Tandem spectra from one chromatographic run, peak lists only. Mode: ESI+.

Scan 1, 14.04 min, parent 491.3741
mz | intensity
489.742 | 18
489.368 | 66
489.217 | 18
487.556 | 12
481.397 | 77
475.421 | 64
470.174 | 61
457.354 | 63
457.153 | 54
456.157 | 21
455.358 | 82
454.815 | 21
437.323 | 23
435.448 | 48
435.189 | 73
422.322 | 20
402.664 | 86
398.065 | 63
389.206 | 73
373.722 | 41
367.297 | 63
363.250 | 25
335.981 | 48
325.261 | 41
320.177 | 14
319.102 | 23
315.183 | 27
314.116 | 16
313.133 | 68
302.164 | 43
258.024 | 73
144.081 | 88
130.026 | 79
123.113 | 70
119.078 | 100
102.043 | 14

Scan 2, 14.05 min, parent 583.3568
mz | intensity
583.360 | 100
581.632 | 1
581.382 | 15
581.128 | 1
580.847 | 1
580.659 | 1
580.379 | 8
580.001 | 1
567.367 | 2
549.485 | 1
548.350 | 1
536.592 | 2
505.181 | 1
498.274 | 1
480.135 | 2
476.318 | 2
458.213 | 1
416.262 | 2
403.076 | 1
370.272 | 2
353.254 | 1
351.206 | 2
346.167 | 1
341.346 | 1
338.384 | 2
312.174 | 1
297.184 | 1
295.177 | 2
258.140 | 2
133.086 | 2
109.098 | 2

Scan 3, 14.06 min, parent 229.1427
mz | intensity
199.110 | 14
198.060 | 10
169.066 | 4
167.115 | 19
155.071 | 5
146.056 | 14
144.059 | 27
142.078 | 12
136.120 | 17
135.089 | 36
134.084 | 29
133.045 | 11
132.070 | 21
131.064 | 13
129.037 | 9
128.045 | 16
123.091 | 13
121.065 | 30
118.049 | 13
117.057 | 10
116.051 | 18
115.051 | 76
109.071 | 17
108.089 | 14
107.134 | 4
107.047 | 100
106.079 | 7
105.074 | 42
104.042 | 14
103.052 | 71
95.058 | 12
94.131 | 6
91.045 | 34
90.909 | 5

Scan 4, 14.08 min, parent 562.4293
mz | intensity
527.388 | 5
510.389 | 8
509.384 | 19
493.378 | 4
492.375 | 33
491.371 | 84
475.356 | 6
474.365 | 27
473.362 | 100
457.358 | 4
456.354 | 21
455.354 | 57
438.332 | 4
437.340 | 16
419.329 | 6
406.298 | 4
405.297 | 10
403.323 | 3
388.289 | 4
387.287 | 10
370.285 | 5
369.286 | 4
321.240 | 7
303.230 | 9
127.109 | 7
121.098 | 4
109.106 | 3
107.082 | 8
105.067 | 8

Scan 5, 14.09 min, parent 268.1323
mz | intensity
268.136 | 6
254.096 | 4
252.091 | 4
251.112 | 4
235.208 | 5
168.066 | 4
167.064 | 5
131.050 | 23
128.074 | 4
122.059 | 5
121.060 | 33
119.049 | 5
109.052 | 4
104.048 | 18
103.853 | 3
103.051 | 100
102.043 | 7
95.047 | 6
93.060 | 5
91.050 | 13

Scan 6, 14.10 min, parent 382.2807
mz | intensity
380.657 | 5
380.440 | 8
380.245 | 100
380.017 | 6
379.821 | 4
372.266 | 14
366.298 | 14
365.267 | 18
360.652 | 4
349.130 | 13
335.992 | 11
334.149 | 16
329.833 | 6
322.051 | 6
320.229 | 14
318.860 | 11
295.844 | 6
289.105 | 16
273.985 | 6
272.978 | 5
271.915 | 18
265.841 | 6
261.073 | 8
256.227 | 7
157.118 | 17
131.028 | 6
97.061 | 18
94.090 | 4

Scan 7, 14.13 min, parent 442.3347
mz | intensity
440.334 | 24
426.298 | 21
425.466 | 25
425.318 | 100
423.289 | 35
423.125 | 21
412.326 | 20
409.170 | 22
406.271 | 16
389.272 | 14
383.277 | 19
379.094 | 22
370.178 | 25
368.293 | 20
367.270 | 22
355.312 | 25
339.133 | 16
335.239 | 20
317.248 | 17
309.229 | 18
302.107 | 27
291.223 | 24
287.121 | 18
285.136 | 25
273.195 | 18
268.110 | 17
142.046 | 25
141.131 | 16
133.083 | 19
128.073 | 20
117.089 | 76
115.073 | 18
105.078 | 22
103.049 | 17
98.056 | 14
97.062 | 18

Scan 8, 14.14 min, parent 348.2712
mz | intensity
346.294 | 13
346.134 | 9
330.203 | 9
329.220 | 12
317.134 | 12
303.116 | 13
296.229 | 19
295.220 | 46
294.945 | 6
293.213 | 11
292.226 | 11
291.128 | 13
278.217 | 23
277.210 | 100
277.095 | 6
275.174 | 16
269.152 | 13
264.117 | 19
259.899 | 5
259.211 | 10
257.249 | 6
255.114 | 9
155.112 | 14
145.070 | 9
144.101 | 10
133.101 | 13
127.109 | 8
123.086 | 9
122.086 | 14
118.064 | 15
110.098 | 12
109.114 | 28
109.048 | 15
108.087 | 16
107.076 | 28
95.076 | 15

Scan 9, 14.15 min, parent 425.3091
mz | intensity
423.287 | 60
411.955 | 22
410.214 | 33
410.092 | 41
408.178 | 27
407.020 | 55
406.085 | 47
393.101 | 50
391.279 | 46
384.177 | 35
374.267 | 45
368.149 | 32
361.035 | 26
354.004 | 40
353.318 | 14
352.662 | 18
350.163 | 27
345.282 | 42
343.253 | 32
333.108 | 55
332.102 | 22
330.122 | 53
308.133 | 33
303.316 | 49
302.197 | 100
298.121 | 58
297.134 | 71
288.001 | 79
262.041 | 54
259.116 | 19
157.128 | 67
146.056 | 40
121.069 | 51
105.069 | 77
102.087 | 96
97.060 | 73

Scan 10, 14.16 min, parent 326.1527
mz | intensity
310.364 | 12
310.039 | 27
309.790 | 29
309.131 | 61
308.286 | 25
308.156 | 57
297.081 | 38
285.135 | 70
284.090 | 48
281.121 | 64
280.136 | 77
278.067 | 43
277.103 | 52
275.167 | 68
268.065 | 12
266.131 | 66
265.049 | 82
263.106 | 70
256.112 | 52
181.075 | 54
154.059 | 80
131.058 | 45
130.062 | 100
129.048 | 89
127.063 | 18
120.131 | 29
108.075 | 64
107.063 | 29
105.069 | 61

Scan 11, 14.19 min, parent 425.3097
mz | intensity
423.417 | 42
423.251 | 73
410.151 | 46
409.120 | 54
407.196 | 58
406.300 | 52
404.875 | 17
387.280 | 100
386.997 | 46
385.192 | 83
371.254 | 33
368.136 | 81
351.169 | 67
327.091 | 56
315.124 | 63
309.257 | 25
307.079 | 40
302.300 | 46
298.312 | 19
292.957 | 42
290.232 | 29
290.111 | 83
289.218 | 92
282.096 | 25
266.104 | 81
265.071 | 69
259.209 | 60
254.185 | 75
233.900 | 37
172.107 | 38
151.168 | 17
146.085 | 83
145.100 | 27
129.024 | 83
123.116 | 81
91.051 | 77

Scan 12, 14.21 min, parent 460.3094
mz | intensity
458.312 | 12
441.162 | 8
428.279 | 13
425.365 | 8
424.315 | 18
423.321 | 33
406.323 | 11
405.296 | 90
389.301 | 8
388.304 | 16
387.287 | 100
383.303 | 8
375.291 | 32
370.128 | 11
369.278 | 16
358.267 | 13
357.270 | 24
340.264 | 11
307.256 | 9
303.227 | 11
300.204 | 9
294.090 | 10
289.221 | 15
159.117 | 11
156.076 | 10
149.134 | 10
146.087 | 10
133.097 | 8
123.090 | 11
121.096 | 11
119.086 | 8
109.104 | 14
107.078 | 11
105.067 | 8
97.062 | 8
95.079 | 17

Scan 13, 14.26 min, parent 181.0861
mz | intensity
181.090 | 68
163.087 | 50
148.056 | 18
141.040 | 31
140.083 | 35
138.055 | 32
135.080 | 25
125.096 | 37
121.061 | 97
110.067 | 33
109.024 | 37
108.074 | 31
108.034 | 37
107.042 | 43
105.065 | 44
104.052 | 33
103.054 | 100
102.040 | 20
95.009 | 11
93.068 | 71
91.048 | 85

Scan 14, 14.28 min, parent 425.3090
mz | intensity
423.219 | 34
410.259 | 26
408.025 | 28
407.312 | 24
390.244 | 28
389.317 | 29
388.126 | 27
370.269 | 82
369.277 | 38
362.097 | 21
361.095 | 28
357.143 | 23
355.119 | 44
352.255 | 33
336.078 | 30
335.235 | 100
318.116 | 33
316.008 | 28
313.115 | 24
309.230 | 21
307.164 | 31
303.995 | 30
293.193 | 48
292.874 | 23
291.168 | 46
285.226 | 28
281.125 | 29
276.035 | 23
265.176 | 41
259.140 | 37
188.032 | 30
133.095 | 33
130.068 | 35
117.090 | 48
109.104 | 56
97.058 | 23

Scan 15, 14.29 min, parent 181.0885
mz | intensity
151.027 | 3
149.062 | 11
141.057 | 35
140.064 | 17
139.055 | 22
136.016 | 22
135.077 | 32
133.036 | 11
131.964 | 23
126.026 | 20
125.082 | 17
121.062 | 100
120.993 | 7
109.017 | 6
108.051 | 23
107.044 | 23
105.068 | 66
104.053 | 30
103.954 | 5
103.060 | 28
97.970 | 19
96.932 | 21
95.084 | 23
93.072 | 38
93.014 | 16
91.052 | 94

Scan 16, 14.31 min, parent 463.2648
mz | intensity
463.266 | 100
459.108 | 2
455.164 | 2
447.996 | 3
435.087 | 2
432.229 | 2
431.103 | 3
430.290 | 4
413.284 | 2
412.740 | 2
412.282 | 35
400.116 | 2
391.440 | 2
388.713 | 2
369.251 | 2
368.257 | 2
354.119 | 3
337.249 | 10
319.260 | 3
301.072 | 4
294.195 | 2
287.086 | 3
285.143 | 3
284.139 | 5
277.162 | 3
263.188 | 3
262.147 | 3
258.057 | 2
247.130 | 3
215.762 | 3
182.054 | 4
130.065 | 6
123.078 | 3
119.080 | 4
105.074 | 4
96.084 | 2

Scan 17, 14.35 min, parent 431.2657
mz | intensity
429.290 | 91
429.075 | 22
416.218 | 41
414.287 | 34
413.084 | 40
412.271 | 48
411.288 | 100
401.773 | 35
393.199 | 24
390.476 | 40
388.055 | 27
352.820 | 26
341.139 | 22
337.995 | 22
333.122 | 37
320.118 | 24
319.241 | 24
309.133 | 26
308.128 | 24
307.108 | 29
289.109 | 34
282.190 | 23
276.138 | 29
272.196 | 22
256.156 | 33
147.053 | 45
144.071 | 24
137.043 | 28
126.136 | 34
125.096 | 27
120.082 | 31
107.096 | 37
105.063 | 77
103.049 | 24
100.069 | 24
95.079 | 25

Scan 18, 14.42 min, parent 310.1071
mz | intensity
308.148 | 29
296.286 | 13
294.141 | 39
293.993 | 4
293.022 | 48
292.108 | 100
291.300 | 11
291.089 | 27
279.098 | 37
278.857 | 18
266.966 | 10
265.135 | 28
223.082 | 12
147.074 | 33
143.081 | 33
132.057 | 5
129.059 | 24
120.076 | 23
110.060 | 39
105.065 | 30

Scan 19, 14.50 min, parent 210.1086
mz | intensity
143.057 | 13
142.050 | 4
141.064 | 4
140.045 | 8
134.055 | 5
130.068 | 4
129.056 | 5
128.057 | 10
127.055 | 4
118.055 | 6
117.056 | 30
116.053 | 17
115.054 | 100
102.039 | 3
90.041 | 4
89.034 | 13

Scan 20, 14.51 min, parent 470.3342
mz | intensity
468.147 | 21
454.299 | 50
453.300 | 100
452.151 | 28
451.341 | 38
437.298 | 45
430.309 | 31
425.234 | 24
422.095 | 18
419.306 | 30
414.308 | 25
398.873 | 19
396.236 | 20
395.268 | 42
378.030 | 29
373.294 | 27
368.183 | 33
361.119 | 22
354.088 | 51
343.273 | 20
324.135 | 19
315.698 | 19
313.249 | 28
305.064 | 33
304.156 | 34
303.930 | 42
298.043 | 14
297.182 | 39
283.205 | 39
281.112 | 14
280.804 | 15
263.125 | 32
230.113 | 41
107.082 | 39
103.946 | 26
89.059 | 19

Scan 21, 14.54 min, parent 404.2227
mz | intensity
402.271 | 12
389.980 | 6
389.171 | 10
387.257 | 15
386.131 | 9
385.126 | 8
361.264 | 10
359.176 | 11
353.236 | 13
351.246 | 15
341.120 | 11
332.221 | 15
330.149 | 11
323.087 | 17
319.255 | 12
293.324 | 6
291.171 | 100
290.915 | 6
290.175 | 12
287.099 | 10
286.074 | 7
285.046 | 14
284.152 | 15
270.097 | 7
261.106 | 15
186.028 | 12
152.114 | 11
137.050 | 11
121.064 | 54
119.016 | 8
107.102 | 7
103.055 | 18
97.039 | 13
96.039 | 12
93.065 | 13
91.049 | 13

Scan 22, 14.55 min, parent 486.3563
mz | intensity
484.369 | 43
484.237 | 60
470.335 | 40
455.212 | 50
433.340 | 78
432.303 | 65
430.081 | 37
422.029 | 42
416.302 | 44
413.304 | 100
406.312 | 72
403.285 | 37
400.182 | 37
397.320 | 42
395.298 | 63
392.283 | 58
364.172 | 42
352.219 | 51
346.037 | 45
337.247 | 41
323.200 | 40
305.246 | 50
305.136 | 43
271.221 | 52
248.132 | 57
156.078 | 55
130.160 | 59
121.066 | 41
120.086 | 57
110.127 | 50
109.117 | 49
108.047 | 43
105.073 | 67
103.084 | 57
102.051 | 38
99.084 | 52

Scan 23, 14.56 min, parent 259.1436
mz | intensity
259.144 | 100
256.945 | 1
256.812 | 1
243.113 | 1
214.074 | 4
201.061 | 1
191.185 | 1
184.105 | 1
158.084 | 2
153.841 | 1
146.115 | 1
144.077 | 2
136.097 | 2
135.092 | 7
133.075 | 3
130.060 | 2
129.039 | 1
124.030 | 2
122.083 | 2
121.067 | 2
120.058 | 2
116.061 | 2
115.046 | 2
109.082 | 1
108.088 | 4
107.986 | 1
107.852 | 1
107.060 | 11
103.050 | 3
102.044 | 1
100.009 | 2
95.055 | 2
95.013 | 1
93.054 | 4
91.047 | 4

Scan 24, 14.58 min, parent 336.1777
mz | intensity
336.175 | 100
334.114 | 3
333.357 | 1
321.098 | 1
320.181 | 3
319.164 | 2
318.902 | 2
318.094 | 1
317.099 | 2
315.904 | 1
304.015 | 2
302.672 | 1
302.168 | 2
301.072 | 3
298.750 | 1
289.081 | 2
280.129 | 2
277.229 | 2
249.975 | 2
230.833 | 2
126.052 | 2
114.089 | 3
111.020 | 2
110.075 | 2
106.889 | 1
106.072 | 4
105.927 | 3
105.067 | 24
103.051 | 8
99.038 | 3
94.025 | 5
93.067 | 2

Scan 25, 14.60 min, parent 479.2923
mz | intensity
477.395 | 60
477.283 | 97
476.712 | 48
476.318 | 57
461.261 | 66
451.353 | 72
449.288 | 47
445.247 | 62
433.085 | 64
412.128 | 71
398.310 | 45
391.255 | 50
384.153 | 52
381.227 | 100
380.109 | 59
379.214 | 57
378.240 | 59
368.134 | 53
361.033 | 62
357.186 | 60
345.193 | 64
335.220 | 78
330.073 | 66
314.058 | 83
302.130 | 47
297.119 | 62
286.164 | 52
283.117 | 66
281.104 | 86
274.104 | 50
273.113 | 60
255.995 | 69
250.314 | 62
144.079 | 93
142.121 | 57
109.062 | 50

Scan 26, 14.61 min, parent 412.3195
mz | intensity
412.314 | 100
410.253 | 27
408.432 | 6
383.306 | 9
378.281 | 7
368.130 | 7
365.187 | 6
363.964 | 6
361.232 | 5
360.145 | 5
356.286 | 6
355.308 | 8
354.246 | 7
351.081 | 8
327.150 | 6
322.194 | 7
317.177 | 6
296.142 | 42
295.124 | 17
288.003 | 7
281.125 | 6
280.767 | 9
279.078 | 8
268.142 | 7
264.072 | 7
161.087 | 8
144.072 | 10
131.106 | 6
130.069 | 10
126.125 | 7
123.080 | 6
119.079 | 8
110.090 | 8
103.053 | 5
98.099 | 19
91.045 | 11

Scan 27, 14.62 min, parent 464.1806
mz | intensity
462.268 | 41
446.011 | 31
444.216 | 30
429.680 | 24
429.183 | 26
428.280 | 32
413.748 | 43
412.282 | 34
400.713 | 20
398.326 | 34
392.170 | 40
388.051 | 39
384.305 | 21
379.698 | 24
371.710 | 23
367.302 | 24
363.081 | 34
340.990 | 21
337.260 | 23
336.138 | 40
332.167 | 39
329.064 | 46
313.214 | 31
306.180 | 40
296.134 | 47
296.017 | 30
295.701 | 24
291.187 | 22
287.169 | 48
284.151 | 100
279.117 | 33
271.113 | 34
253.122 | 24
199.118 | 42
130.074 | 25
95.052 | 34

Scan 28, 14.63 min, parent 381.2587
mz | intensity
381.260 | 100
379.244 | 62
341.156 | 3

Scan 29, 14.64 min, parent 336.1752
mz | intensity
336.173 | 100
333.759 | 1
320.189 | 2
317.178 | 1
315.755 | 2
288.064 | 1
286.100 | 1
281.173 | 1
276.086 | 2
275.194 | 2
256.214 | 1
250.126 | 2
248.879 | 1
119.046 | 1
106.086 | 2
105.068 | 24
104.988 | 1
103.053 | 9
100.076 | 1

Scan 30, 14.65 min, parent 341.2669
mz | intensity
339.236 | 28
328.178 | 100
326.031 | 21
325.267 | 18
321.243 | 40
305.259 | 27
304.225 | 22
303.213 | 34
299.123 | 38
298.156 | 29
294.998 | 67
294.183 | 37
292.077 | 27
289.165 | 27
285.223 | 35
280.929 | 15
279.982 | 25
276.129 | 29
271.046 | 42
270.137 | 33
269.250 | 23
267.112 | 19
263.257 | 29
258.131 | 43
255.180 | 19
183.138 | 40
146.049 | 21
138.077 | 37
125.091 | 36
121.104 | 34
116.052 | 65
115.051 | 44
108.932 | 21
107.083 | 40
97.057 | 62
96.051 | 45

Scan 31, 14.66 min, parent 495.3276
mz | intensity
495.327 | 100
493.357 | 2
493.000 | 2
479.070 | 2
470.132 | 2
462.335 | 1
462.212 | 1
435.108 | 1
431.077 | 2
425.316 | 2
423.273 | 1
421.385 | 1
416.053 | 1
408.171 | 2
407.289 | 2
389.313 | 1
380.408 | 1
378.830 | 1
377.156 | 1
355.259 | 2
351.196 | 1
348.171 | 1
337.246 | 2
331.983 | 1
331.128 | 3
328.157 | 1
297.145 | 1
291.058 | 2
285.217 | 2
282.101 | 2
281.230 | 1
273.141 | 1
117.071 | 2
107.063 | 1
105.069 | 2
68.081 | 1

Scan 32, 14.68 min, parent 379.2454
mz | intensity
379.245 | 100
377.397 | 1
377.184 | 1
375.677 | 1
361.231 | 1
361.132 | 1
360.258 | 1
350.177 | 1
348.135 | 1
345.236 | 1
343.276 | 1
343.089 | 1
340.284 | 1
335.073 | 1
319.261 | 1
317.130 | 1
311.134 | 1
306.068 | 1
301.167 | 1
289.122 | 1
288.132 | 2
277.213 | 1
274.145 | 1
261.090 | 1
253.950 | 1
133.069 | 1
121.083 | 1
110.005 | 1
108.082 | 1

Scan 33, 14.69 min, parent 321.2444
mz | intensity
319.264 | 49
319.127 | 53
318.280 | 41
305.155 | 79
304.189 | 44
303.996 | 29
303.793 | 16
303.207 | 20
302.234 | 40
295.187 | 32
291.122 | 35
278.154 | 19
274.006 | 25
265.139 | 55
262.022 | 45
256.093 | 16
220.959 | 29
167.066 | 38
156.968 | 25
145.100 | 56
133.099 | 41
127.114 | 66
125.094 | 100
115.057 | 62
110.104 | 53
105.061 | 49
100.074 | 51
99.080 | 15
91.050 | 48

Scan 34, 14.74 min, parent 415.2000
mz | intensity
415.197 | 100
413.341 | 8
397.266 | 4
395.225 | 3
394.166 | 3
388.166 | 3
386.175 | 4
385.142 | 4
379.238 | 4
372.140 | 12
371.135 | 39
360.104 | 2
359.071 | 2
358.143 | 5
357.124 | 5
345.126 | 2
343.241 | 5
343.111 | 4
336.145 | 3
332.943 | 2
331.128 | 4
328.140 | 3
317.929 | 3
315.059 | 3
314.160 | 3
302.099 | 6
301.046 | 4
297.182 | 3
294.073 | 2
255.070 | 3
194.127 | 3
134.063 | 3
131.054 | 3
121.055 | 2
110.097 | 2
107.065 | 3

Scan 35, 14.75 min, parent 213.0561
mz | intensity
211.091 | 7
186.058 | 9
173.107 | 6
168.067 | 6
161.186 | 4
154.071 | 6
153.051 | 5
147.050 | 18
141.055 | 12
140.048 | 27
134.042 | 8
133.053 | 12
131.053 | 17
130.043 | 63
129.043 | 66
128.063 | 6
126.051 | 13
120.048 | 30
119.086 | 3
117.065 | 4
116.059 | 41
115.065 | 23
113.039 | 11
110.001 | 10
108.908 | 9
107.037 | 9
105.068 | 5
104.044 | 32
103.051 | 32
102.032 | 100
97.007 | 4
89.032 | 17

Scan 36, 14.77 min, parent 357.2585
mz | intensity
355.194 | 17
341.253 | 25
340.237 | 19
339.337 | 19
323.257 | 57
323.044 | 19
322.234 | 42
321.244 | 100
321.030 | 15
318.088 | 16
304.212 | 13
303.232 | 34
297.015 | 20
295.232 | 22
294.135 | 19
282.099 | 18
280.266 | 15
273.125 | 15
259.056 | 23
247.313 | 14
169.079 | 16
163.102 | 13
155.085 | 16
151.117 | 27
141.097 | 15
133.100 | 13
128.060 | 16
125.090 | 22
116.041 | 14
107.087 | 31
106.058 | 14
105.066 | 53
104.056 | 18
97.063 | 32
96.076 | 14
95.085 | 36

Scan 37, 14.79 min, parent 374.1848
mz | intensity
358.124 | 12
356.166 | 40
354.243 | 8
341.280 | 67
339.257 | 19
323.254 | 100
322.289 | 13
321.244 | 57
315.315 | 9
315.156 | 35
313.143 | 11
305.248 | 34
304.327 | 12
304.239 | 12
303.229 | 43
297.132 | 20
288.122 | 11
287.144 | 8
285.214 | 20
281.106 | 13
272.129 | 22
271.122 | 12
269.107 | 14
256.081 | 17
239.155 | 9
215.124 | 8
130.076 | 9
128.106 | 10
119.082 | 14
111.073 | 9
109.101 | 14
108.075 | 10
107.083 | 38
105.078 | 9
97.071 | 9
95.077 | 8

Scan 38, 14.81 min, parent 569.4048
mz | intensity
569.403 | 100
567.815 | 1
567.650 | 1
567.383 | 13
567.177 | 1
566.373 | 5
564.655 | 1
553.408 | 1
552.438 | 1
551.381 | 4
549.115 | 1
538.307 | 1
533.367 | 1
518.380 | 1
500.362 | 1
438.094 | 1
428.100 | 1
390.217 | 1
379.259 | 1
376.744 | 1
369.056 | 1
365.221 | 1
363.116 | 1
348.985 | 1
339.145 | 1
311.089 | 1
305.207 | 1
293.108 | 1
267.152 | 1
132.073 | 1
127.076 | 1
121.066 | 1
118.069 | 1

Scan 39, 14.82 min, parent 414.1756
mz | intensity
414.174 | 100
412.353 | 9
412.157 | 12
398.332 | 8
398.154 | 9
397.337 | 6
395.310 | 11
385.185 | 12
380.273 | 4
379.880 | 7
379.253 | 7
378.287 | 14
377.312 | 6
371.137 | 33
363.133 | 4
362.256 | 8
360.214 | 5
359.135 | 6
356.127 | 4
343.247 | 4
342.251 | 20
341.244 | 57
327.148 | 12
323.215 | 5
314.162 | 9
310.177 | 5
298.213 | 8
281.249 | 9
281.063 | 7
130.063 | 8
130.007 | 5
117.072 | 11
116.051 | 9
109.103 | 16
107.078 | 11
105.980 | 5

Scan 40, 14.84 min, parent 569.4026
mz | intensity
569.402 | 100
567.578 | 1
567.384 | 11
566.972 | 1
566.342 | 2
565.344 | 1
565.219 | 1
555.508 | 1
555.384 | 1
552.445 | 1
552.184 | 2
551.699 | 1
551.378 | 4
548.404 | 1
539.212 | 1
536.356 | 1
533.296 | 1
533.208 | 1
503.282 | 1
495.079 | 1
491.180 | 1
474.337 | 1
441.377 | 1
434.248 | 1
424.161 | 1
416.264 | 1
409.707 | 1
393.146 | 1
381.191 | 1
373.121 | 1
335.221 | 1
310.211 | 1
282.217 | 1
121.078 | 1
120.037 | 1
95.084 | 1

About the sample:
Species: Bacteria (unidentified marine isolate)
MS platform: micrOTOF-Q II
Insecticidal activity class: C
Method: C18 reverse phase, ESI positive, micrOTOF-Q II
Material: bacterial culture extract
Extract: ethyl acetate
Medium: A1 liquid medium
Dataset: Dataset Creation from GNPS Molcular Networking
